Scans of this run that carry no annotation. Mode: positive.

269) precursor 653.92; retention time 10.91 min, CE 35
387.18 | 80
467.07 | 126
517.00 | 74
522.31 | 353
523.00 | 249
524.47 | 81
533.29 | 65
538.19 | 109
539.15 | 612
539.82 | 774
556.45 | 108
559.29 | 999
560.13 | 277
560.88 | 80
577.11 | 66
577.84 | 87
581.72 | 108
598.82 | 124
612.54 | 111
634.97 | 320
636.00 | 177
636.83 | 196

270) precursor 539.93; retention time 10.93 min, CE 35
445.78 | 140
522.77 | 999
539.60 | 22

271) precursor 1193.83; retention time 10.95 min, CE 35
730.97 | 60
760.87 | 149
965.65 | 63
985.96 | 152
1061.28 | 52
1079.16 | 465
1080.02 | 183
1099.62 | 999
1100.31 | 38
1106.45 | 80
1113.98 | 218
1117.56 | 58
1134.55 | 106
1175.04 | 137

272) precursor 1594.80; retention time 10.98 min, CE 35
1258.66 | 426
1407.05 | 808
1563.74 | 999

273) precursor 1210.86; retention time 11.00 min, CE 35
905.97 | 25
908.46 | 48
930.81 | 63
950.72 | 43
1018.75 | 29
1022.91 | 210
1040.82 | 48
1044.83 | 98
1059.87 | 36
1095.17 | 27
1096.66 | 362
1116.82 | 999
1134.50 | 341
1135.18 | 20
1140.60 | 26

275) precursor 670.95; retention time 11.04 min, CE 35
391.22 | 58
410.89 | 108
430.18 | 45
482.42 | 37
504.93 | 138
539.95 | 90
551.02 | 45
556.22 | 78
556.99 | 89
572.92 | 52
574.52 | 46
576.35 | 245
577.03 | 999
594.85 | 348
598.84 | 58
611.98 | 37
626.72 | 52
630.86 | 54
642.90 | 74
647.76 | 75
651.51 | 39
652.82 | 459

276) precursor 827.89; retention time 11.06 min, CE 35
510.86 | 25
549.13 | 37
640.60 | 27
674.62 | 33
697.92 | 232
713.74 | 133
714.75 | 427
715.96 | 24
731.10 | 30
733.20 | 216
733.97 | 342
734.95 | 504
748.03 | 31
751.30 | 34
752.44 | 117
764.65 | 45
791.67 | 421
792.85 | 212
809.78 | 488
810.74 | 422
811.68 | 999
827.74 | 96

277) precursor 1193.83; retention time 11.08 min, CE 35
731.41 | 360
849.86 | 165
911.90 | 151
925.56 | 142
984.71 | 225
1056.73 | 165
1061.22 | 272
1076.84 | 253
1078.84 | 999
1079.92 | 570
1098.93 | 457
1099.78 | 717
1115.89 | 241
1117.70 | 573
1118.75 | 132
1121.09 | 317
1158.65 | 157
1174.69 | 77
1175.63 | 93

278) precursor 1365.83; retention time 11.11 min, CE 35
824.51 | 46
1024.64 | 134
1088.41 | 59
1103.42 | 24
1106.82 | 60
1126.52 | 26
1138.78 | 40
1159.20 | 53
1179.00 | 187
1230.39 | 48
1231.92 | 76
1252.60 | 287
1253.22 | 51
1272.66 | 999
1273.72 | 313
1290.48 | 245
1291.21 | 197
1347.78 | 182

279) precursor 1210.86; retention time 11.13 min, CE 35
928.61 | 47
950.52 | 23
968.74 | 49
1022.88 | 38
1025.13 | 23
1040.95 | 39
1044.89 | 32
1061.02 | 29
1062.76 | 27
1096.83 | 214
1115.57 | 56
1116.77 | 999
1134.12 | 46
1134.91 | 94
1135.76 | 48
1138.92 | 43
1182.83 | 27
1192.94 | 36

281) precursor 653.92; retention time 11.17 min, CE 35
427.32 | 73
445.97 | 183
465.91 | 57
517.40 | 51
518.03 | 52
522.86 | 163
527.19 | 58
539.42 | 999
540.13 | 639
556.91 | 203
557.75 | 90
558.93 | 685
559.96 | 404
576.23 | 179
576.86 | 565
599.33 | 91
612.70 | 58
627.23 | 66
629.34 | 87
634.83 | 138
635.78 | 651
636.94 | 155

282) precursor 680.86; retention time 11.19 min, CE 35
492.90 | 125
510.74 | 30
586.84 | 999
604.77 | 254
663.06 | 29

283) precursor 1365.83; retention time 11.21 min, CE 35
920.03 | 118
941.06 | 167
1027.32 | 180
1068.90 | 117
1108.10 | 76
1120.37 | 29
1121.40 | 74
1138.78 | 56
1156.80 | 46
1178.63 | 385
1197.88 | 97
1231.86 | 189
1249.92 | 186
1252.89 | 87
1272.65 | 999
1273.70 | 696
1290.81 | 85
1294.95 | 135

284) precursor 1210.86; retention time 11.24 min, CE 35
873.55 | 30
950.00 | 24
950.83 | 169
1022.99 | 289
1025.08 | 38
1044.31 | 37
1058.76 | 54
1096.73 | 137
1116.75 | 999
1134.23 | 112
1134.95 | 98
1151.28 | 32

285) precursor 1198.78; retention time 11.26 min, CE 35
934.97 | 118
938.94 | 233
988.03 | 24
990.76 | 43
1010.67 | 360
1013.34 | 42
1028.17 | 49
1032.84 | 182
1046.40 | 58
1062.98 | 98
1066.46 | 111
1074.28 | 30
1084.73 | 381
1102.63 | 166
1103.85 | 350
1104.75 | 999
1120.63 | 71
1123.25 | 112
1124.08 | 72
1139.73 | 28
1162.40 | 44

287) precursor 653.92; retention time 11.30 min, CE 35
327.47 | 66
464.92 | 84
466.18 | 112
482.27 | 44
490.81 | 73
523.06 | 70
537.78 | 62
539.88 | 999
556.64 | 53
557.37 | 75
559.02 | 710
559.99 | 856
577.06 | 101
578.09 | 83
596.86 | 66
608.83 | 92
617.88 | 147
630.95 | 125
634.50 | 95
635.46 | 240
636.14 | 101
654.06 | 80

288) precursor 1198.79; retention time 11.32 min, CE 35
752.76 | 87
916.85 | 261
927.02 | 68
1008.57 | 76
1010.89 | 116
1029.34 | 143
1032.03 | 98
1047.93 | 69
1062.60 | 86
1065.98 | 376
1083.74 | 450
1084.87 | 704
1102.88 | 237
1104.09 | 610
1104.92 | 999
1118.84 | 80
1120.20 | 78
1122.10 | 274
1122.88 | 248
1125.79 | 134
1127.09 | 145
1138.37 | 94

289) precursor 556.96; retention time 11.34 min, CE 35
442.90 | 21
462.97 | 24
539.20 | 187
539.93 | 999
557.27 | 39

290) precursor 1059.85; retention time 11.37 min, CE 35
538.97 | 125
778.43 | 88
798.89 | 46
816.90 | 236
828.72 | 180
924.60 | 162
944.96 | 999
945.68 | 282
946.28 | 59
948.01 | 385
962.34 | 125
962.96 | 211
964.78 | 822
965.71 | 984
967.63 | 183
982.85 | 93
983.88 | 251
1000.93 | 106
1041.13 | 288
1042.18 | 184

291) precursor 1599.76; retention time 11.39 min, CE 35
1391.12 | 999
1411.96 | 330
1505.30 | 486

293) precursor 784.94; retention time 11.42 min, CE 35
502.95 | 34
522.96 | 32
524.95 | 81
596.95 | 79
599.12 | 95
601.33 | 61
616.97 | 41
636.54 | 42
652.53 | 37
670.23 | 148
671.03 | 257
690.14 | 435
690.91 | 999
691.52 | 47
708.20 | 49
708.81 | 41
739.80 | 37
749.15 | 39
765.11 | 44
766.10 | 146
766.94 | 198
767.56 | 102

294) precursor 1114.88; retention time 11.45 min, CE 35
667.20 | 59
689.07 | 68
726.73 | 40
760.91 | 45
833.05 | 30
854.83 | 223
887.10 | 54
906.39 | 123
907.10 | 46
926.87 | 203
948.92 | 85
983.14 | 36
1000.63 | 398
1017.66 | 53
1019.94 | 365
1020.90 | 999
1038.98 | 79
1042.77 | 62
1095.17 | 81
1095.80 | 27

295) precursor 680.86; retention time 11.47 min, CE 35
492.90 | 102
586.76 | 999
604.35 | 54
605.00 | 198
662.85 | 33

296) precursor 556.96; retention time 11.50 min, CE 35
539.24 | 101
539.87 | 999
556.76 | 22

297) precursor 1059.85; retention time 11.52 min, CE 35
539.12 | 142
633.11 | 114
685.49 | 161
686.23 | 143
749.92 | 159
786.94 | 118
798.85 | 218
830.66 | 119
851.89 | 98
872.57 | 79
944.34 | 593
945.02 | 544
949.05 | 250
962.80 | 306
964.93 | 999
965.92 | 863
983.37 | 382
1029.93 | 88
1041.16 | 304
1041.78 | 68
1042.87 | 353
1059.57 | 319

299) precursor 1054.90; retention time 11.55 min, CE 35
701.00 | 31
794.78 | 74
866.85 | 88
884.84 | 21
888.89 | 27
918.76 | 24
940.41 | 22
941.03 | 25
958.80 | 37
960.79 | 999
978.63 | 311

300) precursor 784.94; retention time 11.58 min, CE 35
389.13 | 24
518.60 | 26
524.96 | 49
578.81 | 26
597.02 | 22
598.87 | 115
646.79 | 36
668.51 | 37
670.05 | 283
671.07 | 86
672.87 | 21
687.37 | 29
689.99 | 103
690.89 | 999
705.61 | 27
707.27 | 50
708.29 | 224
708.91 | 60
726.28 | 46
765.57 | 56
766.96 | 152
767.91 | 44

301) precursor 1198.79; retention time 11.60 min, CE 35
746.39 | 55
748.94 | 42
908.55 | 54
932.28 | 86
938.69 | 200
988.97 | 50
992.57 | 106
1008.52 | 74
1009.81 | 53
1010.59 | 155
1032.20 | 67
1050.11 | 74
1084.21 | 542
1084.83 | 438
1101.63 | 72
1102.48 | 238
1103.60 | 377
1104.67 | 999
1121.23 | 61
1124.29 | 60
1136.55 | 100
1140.53 | 59

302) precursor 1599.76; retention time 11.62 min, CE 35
1295.47 | 119
1317.09 | 818
1410.70 | 719
1411.67 | 477
1424.43 | 238
1462.42 | 206
1484.62 | 739
1505.97 | 999

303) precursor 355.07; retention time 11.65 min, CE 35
266.98 | 999
284.93 | 162
339.14 | 41

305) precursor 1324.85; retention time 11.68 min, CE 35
970.93 | 98
1064.99 | 118
1082.11 | 29
1094.60 | 33
1116.20 | 33
1136.63 | 321
1138.52 | 44
1156.55 | 40
1191.14 | 60
1192.12 | 51
1209.84 | 36
1210.67 | 158
1228.81 | 25
1229.90 | 220
1230.79 | 999
1248.41 | 149
1249.14 | 87
1249.75 | 180
1265.71 | 23
1288.48 | 36
1305.67 | 34
1306.59 | 22

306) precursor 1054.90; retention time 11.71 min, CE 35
701.04 | 21
794.53 | 41
795.13 | 25
866.87 | 78
940.83 | 52
958.69 | 38
959.61 | 40
960.22 | 53
960.85 | 999
978.79 | 326

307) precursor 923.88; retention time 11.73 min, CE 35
589.17 | 89
670.86 | 98
696.54 | 86
700.05 | 104
722.65 | 168
751.72 | 87
757.80 | 112
778.07 | 98
791.34 | 278
808.88 | 397
809.68 | 579
810.32 | 264
828.88 | 651
829.77 | 999
830.47 | 135
847.21 | 120
883.36 | 103
887.27 | 189
887.88 | 335
904.69 | 95
905.84 | 349
906.74 | 799

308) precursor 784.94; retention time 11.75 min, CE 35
325.16 | 55
485.01 | 23
562.23 | 22
579.82 | 30
596.23 | 30
597.17 | 41
636.69 | 33
644.17 | 29
648.90 | 21
669.76 | 139
670.89 | 90
688.76 | 25
689.79 | 75
690.93 | 999
708.60 | 223
712.36 | 62
725.22 | 44
726.44 | 43
748.59 | 27
764.50 | 22
766.19 | 82
767.23 | 81

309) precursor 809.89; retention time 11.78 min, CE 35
696.71 | 23
716.43 | 35
717.05 | 210
734.46 | 30
774.85 | 34
791.91 | 848
792.82 | 999
793.80 | 45
809.70 | 143

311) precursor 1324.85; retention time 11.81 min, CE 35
992.66 | 131
1064.78 | 212
1115.91 | 60
1116.86 | 71
1136.72 | 540
1142.55 | 32
1158.74 | 52
1180.44 | 44
1188.82 | 81
1192.73 | 53
1210.72 | 232
1226.83 | 30
1228.88 | 25
1229.79 | 127
1230.75 | 999
1246.91 | 35
1248.59 | 541
1249.48 | 56
1250.24 | 39
1251.51 | 29
1261.27 | 43
1306.02 | 60

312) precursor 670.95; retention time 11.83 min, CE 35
411.04 | 35
429.02 | 58
431.18 | 27
483.13 | 50
485.06 | 84
487.24 | 58
493.10 | 30
503.12 | 44
504.98 | 48
509.45 | 82
515.50 | 41
534.78 | 42
556.15 | 24
557.03 | 99
574.67 | 50
576.90 | 999
594.21 | 28
595.04 | 355
644.83 | 28
652.32 | 78
652.93 | 277
654.95 | 39

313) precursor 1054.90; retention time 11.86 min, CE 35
700.56 | 29
794.89 | 50
866.95 | 70
885.02 | 23
888.73 | 29
918.95 | 32
940.63 | 76
958.86 | 27
960.78 | 999
978.53 | 239
979.15 | 107

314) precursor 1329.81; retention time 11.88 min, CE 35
509.83 | 120
794.24 | 46
1048.58 | 211
1067.17 | 250
1100.66 | 337
1101.78 | 89
1119.72 | 70
1140.65 | 387
1157.06 | 56
1194.06 | 155
1214.17 | 165
1214.91 | 535
1215.97 | 211
1229.22 | 103
1233.14 | 45
1234.36 | 356
1235.56 | 999
1248.23 | 133
1253.03 | 204
1256.08 | 90
1310.46 | 137
1311.08 | 194

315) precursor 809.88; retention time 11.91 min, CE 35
622.98 | 28
697.07 | 28
716.81 | 342
734.00 | 45
774.88 | 57
791.89 | 839
792.81 | 999
793.70 | 25
809.79 | 168

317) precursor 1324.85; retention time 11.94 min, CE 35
1014.25 | 25
1064.85 | 141
1136.34 | 104
1136.99 | 78
1155.19 | 75
1188.24 | 68
1191.54 | 33
1205.15 | 32
1209.57 | 35
1210.66 | 180
1228.46 | 92
1229.69 | 99
1230.74 | 999
1248.06 | 44
1248.78 | 72
1249.59 | 71
1250.53 | 24
1266.73 | 41
1305.71 | 22

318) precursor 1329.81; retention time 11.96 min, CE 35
919.78 | 156
1098.67 | 170
1100.91 | 480
1106.92 | 55
1108.83 | 64
1117.85 | 78
1140.83 | 187
1141.84 | 100
1161.05 | 91
1162.50 | 41
1164.07 | 344
1164.98 | 60
1193.86 | 314
1214.75 | 999
1233.46 | 288
1234.76 | 804
1235.85 | 450
1258.97 | 43
1278.96 | 86
1309.51 | 116
1310.87 | 145

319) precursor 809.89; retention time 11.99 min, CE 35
622.99 | 46
696.00 | 23
716.35 | 30
716.97 | 348
734.25 | 48
774.97 | 40
791.85 | 977
792.80 | 999
793.85 | 34
809.75 | 149

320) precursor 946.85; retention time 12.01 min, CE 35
532.89 | 40
544.83 | 45
550.25 | 24
615.90 | 32
667.02 | 27
674.99 | 51
716.99 | 60
758.69 | 172
760.99 | 30
777.05 | 46
780.85 | 48
810.77 | 649
826.04 | 41
828.57 | 107
829.72 | 39
832.20 | 46
833.04 | 103
852.29 | 438
852.97 | 999
870.53 | 316
871.67 | 65
872.27 | 27

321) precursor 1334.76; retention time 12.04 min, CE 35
992.32 | 112
1052.15 | 78
1054.95 | 55
1086.71 | 82
1087.75 | 444
1104.78 | 102
1105.53 | 309
1145.26 | 235
1146.05 | 196
1146.92 | 189
1163.52 | 49
1197.88 | 83
1216.42 | 47
1219.74 | 169
1220.72 | 201
1233.17 | 45
1238.85 | 527
1239.72 | 999
1240.67 | 781
1257.59 | 62
1258.54 | 127
1298.27 | 46

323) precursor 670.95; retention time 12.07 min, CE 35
430.93 | 49
482.92 | 36
484.89 | 25
501.02 | 36
504.96 | 48
506.61 | 28
522.79 | 57
535.42 | 52
556.91 | 137
574.69 | 33
576.79 | 999
577.44 | 29
594.56 | 163
595.18 | 47
612.17 | 37
652.05 | 36
652.77 | 136
654.20 | 23
670.90 | 32

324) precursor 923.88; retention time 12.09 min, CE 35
714.64 | 150
721.31 | 135
736.14 | 86
739.10 | 93
775.74 | 69
777.94 | 133
791.16 | 94
808.86 | 721
810.00 | 605
811.82 | 131
827.20 | 115
828.03 | 156
829.09 | 946
829.90 | 999
835.75 | 78
847.92 | 119
853.98 | 221
887.60 | 283
904.82 | 317
905.56 | 720
906.69 | 285
923.74 | 122

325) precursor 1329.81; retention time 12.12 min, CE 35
883.70 | 100
902.88 | 91
1047.03 | 92
1048.86 | 55
1069.58 | 58
1100.95 | 270
1102.13 | 53
1120.68 | 149
1140.70 | 188
1182.40 | 116
1192.77 | 63
1193.91 | 127
1211.02 | 60
1214.68 | 207
1215.52 | 196
1232.42 | 84
1234.85 | 999
1235.88 | 189
1252.35 | 51
1253.35 | 184
1256.33 | 61
1269.91 | 55

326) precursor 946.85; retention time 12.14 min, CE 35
581.07 | 43
664.98 | 22
692.34 | 32
716.91 | 44
739.04 | 20
758.97 | 104
776.65 | 88
810.91 | 634
814.98 | 25
829.16 | 54
831.17 | 35
832.00 | 46
832.94 | 80
851.06 | 20
852.16 | 170
852.91 | 999
870.09 | 142
870.73 | 79
871.47 | 23
928.98 | 21

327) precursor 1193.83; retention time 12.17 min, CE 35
857.77 | 46
943.20 | 57
1005.92 | 70
1019.79 | 38
1056.93 | 117
1060.97 | 57
1079.06 | 120
1079.91 | 206
1097.90 | 63
1098.71 | 127
1099.75 | 999
1109.71 | 22
1117.49 | 172
1175.84 | 65

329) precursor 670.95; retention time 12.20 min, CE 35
392.97 | 33
410.93 | 23
414.92 | 32
428.98 | 66
442.72 | 46
500.32 | 23
504.40 | 39
556.38 | 35
557.08 | 34
574.85 | 47
576.88 | 999
577.63 | 31
593.06 | 26
593.98 | 52
594.79 | 70
634.98 | 22
652.85 | 124
653.66 | 47
654.28 | 62
659.82 | 27
670.70 | 25

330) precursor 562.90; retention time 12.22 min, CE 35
401.09 | 22
468.81 | 62
475.05 | 39
544.94 | 999
562.76 | 120

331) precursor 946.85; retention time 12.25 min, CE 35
664.94 | 54
674.93 | 49
685.10 | 35
758.82 | 140
776.41 | 59
810.27 | 157
810.93 | 304
832.70 | 109
852.68 | 999
870.71 | 119

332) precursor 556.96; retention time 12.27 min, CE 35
539.88 | 999
557.06 | 32

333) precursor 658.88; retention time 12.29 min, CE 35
376.93 | 25
412.96 | 28
450.85 | 28
470.81 | 55
488.68 | 65
522.54 | 97
523.15 | 135
526.95 | 66
544.13 | 279
544.99 | 908
561.50 | 77
562.29 | 117
562.91 | 250
564.39 | 131
564.99 | 999
578.69 | 26
582.76 | 252
630.26 | 37
638.91 | 87
639.82 | 85
640.80 | 352
649.84 | 30

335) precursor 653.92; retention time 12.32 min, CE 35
464.00 | 95
465.22 | 60
471.16 | 100
486.86 | 191
517.15 | 130
517.75 | 95
522.82 | 148
538.92 | 614
539.85 | 756
557.08 | 93
558.84 | 999
559.86 | 671
561.28 | 81
576.61 | 83
577.88 | 270
591.11 | 96
596.34 | 158
617.77 | 50
635.47 | 703
636.21 | 134
637.18 | 120
652.21 | 56

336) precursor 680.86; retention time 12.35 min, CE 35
492.88 | 79
586.17 | 80
586.89 | 999
604.08 | 45
604.97 | 138
662.86 | 27

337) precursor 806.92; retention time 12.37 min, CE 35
547.12 | 38
560.65 | 58
618.52 | 81
671.02 | 92
674.96 | 173
691.68 | 114
692.33 | 127
692.99 | 557
710.78 | 120
711.97 | 115
712.90 | 974
726.86 | 59
730.01 | 103
730.77 | 79
747.35 | 40
760.97 | 91
768.81 | 46
771.07 | 35
788.77 | 999
789.86 | 131
792.61 | 50
806.90 | 60

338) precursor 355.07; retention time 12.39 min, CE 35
267.05 | 999
284.92 | 179
339.12 | 50

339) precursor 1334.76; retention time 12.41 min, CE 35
994.01 | 47
1074.72 | 119
1087.04 | 148
1087.73 | 176
1089.02 | 65
1104.58 | 60
1105.70 | 215
1107.73 | 51
1145.75 | 235
1146.91 | 154
1197.67 | 61
1198.82 | 46
1219.54 | 261
1220.66 | 175
1237.78 | 45
1239.56 | 999
1240.78 | 442
1255.60 | 39
1256.22 | 39
1257.55 | 113
1258.36 | 90
1259.98 | 56

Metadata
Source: Homo sapiens
Instrument: Thermo LTQ XL
Study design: In-gel proteomic characterization of pooled exercise-induced sweat to deepen coverage of the sweat protein content. Pooled sweat was separated on two SDS-PAGE gels with different loading (peptide-based vs protein-based), and gel slices were analysed.
Sample: fraction: gel slice G; material: sweat; method: gel loaded with 2ug_Protein; treatment: exercise on treadmill; chromatography: Reversed phase; Easy-Spray PepMap 50µm x 150µm, 100Å, 2µm
Project: The in-gel proteomic characterization of exercise-induced sweat - (part III)
